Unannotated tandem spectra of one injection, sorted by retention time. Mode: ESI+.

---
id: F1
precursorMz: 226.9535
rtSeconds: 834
mz: [107.0831, 152.1244, 156.0697, 158.9631, 167.1443, 170.1163, 184.2071, 184.9818, 185.1091, 225.1436]
intensity: [422, 446, 397, 1000, 455, 487, 835, 471, 479, 620]

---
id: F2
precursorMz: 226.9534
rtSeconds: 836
mz: [97.1001, 112.1186, 127.9688, 147.1027, 159.9674, 166.0629, 170.1579, 185.2037, 210.1137, 225.1307]
intensity: [750, 950, 650, 650, 563, 863, 550, 1000, 688, 837]

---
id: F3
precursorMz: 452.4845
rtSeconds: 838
mz: [135.0014, 228.2409, 256.2688, 270.2817, 315.2025, 325.3313, 325.8879, 414.3521, 450.4134, 452.4807]
intensity: [187, 185, 164, 148, 174, 198, 156, 161, 253, 1000]

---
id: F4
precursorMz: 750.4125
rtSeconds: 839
mz: [150.1281, 693.3484, 709.3799, 710.3815, 711.3788, 712.3742, 747.5499, 747.6196, 748.5263, 748.5612]
intensity: [99, 85, 1000, 591, 618, 83, 69, 69, 79, 80]

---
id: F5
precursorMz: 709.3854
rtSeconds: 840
mz: [150.1272, 151.1321, 152.1369, 179.1497, 407.3586, 648.6499, 706.6371, 707.4943, 707.6039, 709.3884]
intensity: [1000, 235, 158, 156, 158, 163, 187, 291, 168, 193]

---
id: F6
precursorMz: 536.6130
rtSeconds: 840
mz: [129.9872, 264.2688, 265.9589, 521.5221, 533.4831, 534.3915, 534.4254, 534.4688, 534.5071, 536.6110]
intensity: [217, 239, 254, 200, 200, 164, 200, 341, 215, 1000]

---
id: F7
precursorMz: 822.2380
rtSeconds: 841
mz: [150.1275, 226.9513, 389.2638, 688.6087, 803.5494, 818.5425, 820.6396, 820.6586, 820.7350, 822.2283]
intensity: [252, 240, 197, 205, 202, 189, 192, 247, 265, 1000]

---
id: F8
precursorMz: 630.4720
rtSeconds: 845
mz: [122.0960, 136.1103, 150.1296, 151.1289, 271.2482, 378.1868, 626.5426, 627.4391, 628.5717, 630.4711]
intensity: [96, 70, 282, 79, 64, 62, 62, 61, 67, 1000]

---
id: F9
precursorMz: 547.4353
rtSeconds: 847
mz: [150.1279, 277.1832, 298.3460, 360.1792, 503.4136, 544.4515, 544.4802, 545.4036, 545.4734, 547.4345]
intensity: [1000, 192, 201, 323, 326, 212, 315, 440, 385, 387]

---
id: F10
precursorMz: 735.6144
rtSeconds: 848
mz: [136.1184, 150.1272, 173.0775, 184.0730, 217.1097, 430.9084, 590.5623, 732.5468, 733.5221, 733.5815]
intensity: [229, 527, 331, 344, 235, 321, 245, 295, 258, 1000]

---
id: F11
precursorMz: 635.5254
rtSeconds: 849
mz: [150.1267, 158.9631, 226.9522, 430.9182, 431.9268, 632.4828, 633.4459, 633.4849, 633.6064, 635.5182]
intensity: [870, 244, 269, 160, 179, 192, 258, 267, 180, 1000]

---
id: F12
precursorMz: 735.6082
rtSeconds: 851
mz: [136.0023, 150.1290, 173.0788, 184.0717, 212.2361, 691.5774, 732.5638, 732.6586, 733.5842, 735.6045]
intensity: [144, 608, 413, 199, 136, 175, 368, 146, 378, 1000]

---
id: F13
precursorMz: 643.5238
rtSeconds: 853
mz: [150.1279, 173.0779, 243.1524, 421.3299, 581.4063, 600.4706, 601.4915, 641.3459, 641.5670, 643.5186]
intensity: [1000, 141, 131, 128, 131, 229, 123, 131, 123, 688]

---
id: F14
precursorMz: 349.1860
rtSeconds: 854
mz: [134.0943, 165.1538, 195.1075, 232.9799, 261.8710, 276.0975, 281.1802, 347.1641, 347.3284, 349.1827]
intensity: [41, 54, 67, 38, 45, 42, 39, 32, 42, 1000]

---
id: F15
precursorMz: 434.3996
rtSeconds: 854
mz: [150.1281, 167.9930, 172.1132, 368.3920, 390.3773, 391.2846, 391.3728, 432.3554, 432.4401, 434.3962]
intensity: [129, 137, 115, 148, 271, 129, 265, 112, 133, 1000]

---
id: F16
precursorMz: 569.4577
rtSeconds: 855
mz: [150.1281, 158.9598, 226.9537, 294.9364, 302.3068, 362.9283, 528.4283, 567.4410, 567.5699, 569.4535]
intensity: [70, 36, 63, 29, 28, 85, 33, 24, 28, 1000]

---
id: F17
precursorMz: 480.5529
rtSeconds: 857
mz: [116.0553, 136.0022, 156.1021, 156.1568, 172.1131, 310.3246, 443.3368, 478.3370, 478.4448, 480.5508]
intensity: [115, 123, 100, 110, 103, 107, 147, 155, 307, 1000]

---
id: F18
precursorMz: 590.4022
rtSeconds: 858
mz: [150.1286, 216.9221, 570.5153, 587.4426, 587.4957, 587.5427, 588.4246, 588.4659, 588.5335, 590.3999]
intensity: [133, 74, 60, 66, 55, 144, 67, 60, 673, 1000]

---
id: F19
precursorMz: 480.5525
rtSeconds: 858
mz: [135.1171, 151.1148, 165.0872, 189.1628, 265.9802, 326.3552, 382.0606, 440.1593, 478.4384, 480.5505]
intensity: [109, 104, 100, 97, 95, 92, 104, 99, 97, 1000]

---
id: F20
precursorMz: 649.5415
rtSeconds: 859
mz: [150.1288, 151.1316, 226.9469, 264.2685, 609.4995, 646.5111, 647.4610, 647.5099, 647.6166, 649.5392]
intensity: [1000, 115, 78, 69, 74, 125, 152, 69, 86, 510]

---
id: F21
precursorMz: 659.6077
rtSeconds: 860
mz: [116.0531, 136.1133, 150.1273, 351.2346, 656.4097, 656.6068, 657.4693, 657.5185, 657.5491, 657.6086]
intensity: [156, 179, 1000, 164, 137, 135, 274, 217, 257, 187]

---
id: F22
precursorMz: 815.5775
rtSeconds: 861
mz: [134.0965, 150.1266, 186.1249, 265.9641, 273.1984, 383.2637, 493.5471, 505.3417, 812.6934, 813.6971]
intensity: [211, 1000, 272, 144, 144, 179, 147, 183, 166, 265]

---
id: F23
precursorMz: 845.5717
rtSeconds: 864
mz: [150.1276, 151.1320, 774.5513, 822.2345, 822.8881, 841.6614, 842.6796, 843.5410, 843.6703, 843.7504]
intensity: [1000, 266, 189, 324, 201, 243, 193, 245, 233, 203]

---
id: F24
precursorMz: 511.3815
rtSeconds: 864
mz: [136.1160, 469.3549, 471.3627, 471.4273, 508.5781, 509.3546, 509.3858, 509.4487, 509.5841, 511.3774]
intensity: [146, 285, 189, 150, 489, 163, 197, 206, 680, 1000]

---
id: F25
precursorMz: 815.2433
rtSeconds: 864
mz: [150.1288, 151.1305, 184.0744, 226.9517, 468.3029, 492.5536, 811.5549, 811.6031, 813.5772, 813.6203]
intensity: [1000, 195, 223, 321, 208, 186, 217, 206, 246, 239]

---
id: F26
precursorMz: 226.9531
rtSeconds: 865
mz: [90.9754, 95.0868, 111.0842, 111.1110, 123.1145, 156.1393, 158.9633, 168.1467, 208.1703, 225.1486]
intensity: [368, 316, 412, 404, 382, 294, 1000, 360, 603, 485]

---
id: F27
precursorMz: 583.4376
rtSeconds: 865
mz: [150.1276, 199.1815, 282.2756, 315.0110, 483.3430, 483.4669, 541.4420, 581.4824, 581.5573, 583.4325]
intensity: [170, 49, 104, 52, 105, 47, 71, 60, 63, 1000]

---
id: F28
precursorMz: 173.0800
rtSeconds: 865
mz: [106.0620, 133.0798, 135.1019, 145.0845, 146.0986, 148.9747, 157.0858, 159.0901, 160.0983, 173.0785]
intensity: [106, 87, 98, 94, 138, 128, 104, 91, 160, 1000]

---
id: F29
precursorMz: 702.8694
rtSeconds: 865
mz: [135.0002, 136.1159, 150.1270, 158.9650, 226.9507, 430.9090, 480.2036, 563.5388, 564.5453, 700.5056]
intensity: [209, 207, 1000, 161, 573, 445, 167, 346, 188, 172]

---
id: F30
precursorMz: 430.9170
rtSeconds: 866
mz: [129.9848, 150.1305, 158.9653, 167.9919, 226.9516, 227.9557, 311.2998, 312.2978, 349.1789, 385.2024]
intensity: [73, 88, 127, 160, 1000, 157, 85, 98, 67, 73]

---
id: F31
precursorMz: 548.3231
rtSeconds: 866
mz: [150.1267, 158.9621, 298.3435, 299.1801, 359.1984, 360.2059, 361.1995, 362.2081, 545.4720, 546.4985]
intensity: [130, 145, 155, 145, 1000, 136, 389, 124, 129, 266]

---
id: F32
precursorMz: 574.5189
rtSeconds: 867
mz: [150.1276, 151.1298, 167.9916, 226.9489, 304.9767, 311.9286, 571.5927, 572.4785, 572.5162, 574.5186]
intensity: [773, 270, 344, 191, 158, 160, 211, 323, 311, 1000]

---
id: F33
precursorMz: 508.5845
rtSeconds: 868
mz: [150.1277, 243.2797, 254.2482, 270.2820, 270.9826, 271.2874, 282.2841, 469.2812, 506.4643, 508.5818]
intensity: [71, 68, 72, 70, 66, 73, 98, 68, 195, 1000]

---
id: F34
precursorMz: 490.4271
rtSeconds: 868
mz: [158.9622, 169.0099, 195.0545, 226.9534, 227.9565, 270.3120, 421.3464, 488.3336, 488.4001, 490.4237]
intensity: [254, 271, 241, 418, 254, 341, 341, 271, 487, 1000]

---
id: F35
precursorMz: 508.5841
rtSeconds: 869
mz: [131.0854, 244.2243, 256.2623, 256.3063, 270.2918, 270.3127, 469.3414, 476.4782, 506.4734, 508.5801]
intensity: [93, 94, 149, 102, 102, 93, 136, 99, 173, 1000]

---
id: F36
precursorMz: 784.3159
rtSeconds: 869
mz: [150.1272, 151.1313, 156.1361, 158.9647, 184.0695, 217.0981, 484.3517, 485.3230, 782.5825, 784.3156]
intensity: [1000, 269, 217, 245, 424, 193, 191, 524, 285, 201]

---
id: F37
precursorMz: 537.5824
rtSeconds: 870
mz: [116.0504, 200.9619, 254.2866, 255.2151, 270.3185, 284.3004, 401.9315, 498.3647, 534.4796, 537.5836]
intensity: [166, 175, 205, 140, 136, 140, 149, 145, 151, 1000]

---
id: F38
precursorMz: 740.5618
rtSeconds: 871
mz: [150.1273, 164.0058, 434.2712, 578.5546, 672.6154, 736.6021, 737.5652, 738.5319, 738.6087, 740.5585]
intensity: [1000, 232, 88, 92, 121, 90, 131, 117, 216, 320]

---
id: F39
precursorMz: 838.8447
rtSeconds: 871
mz: [150.1272, 151.1369, 184.0753, 226.9533, 430.9121, 566.8807, 634.8706, 702.8630, 774.5413, 836.6418]
intensity: [1000, 311, 708, 683, 200, 392, 247, 294, 667, 289]

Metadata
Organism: Streptococcus mutans
MS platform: maXis
Material: biofilm extract
Data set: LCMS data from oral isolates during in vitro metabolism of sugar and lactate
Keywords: oral bacteria
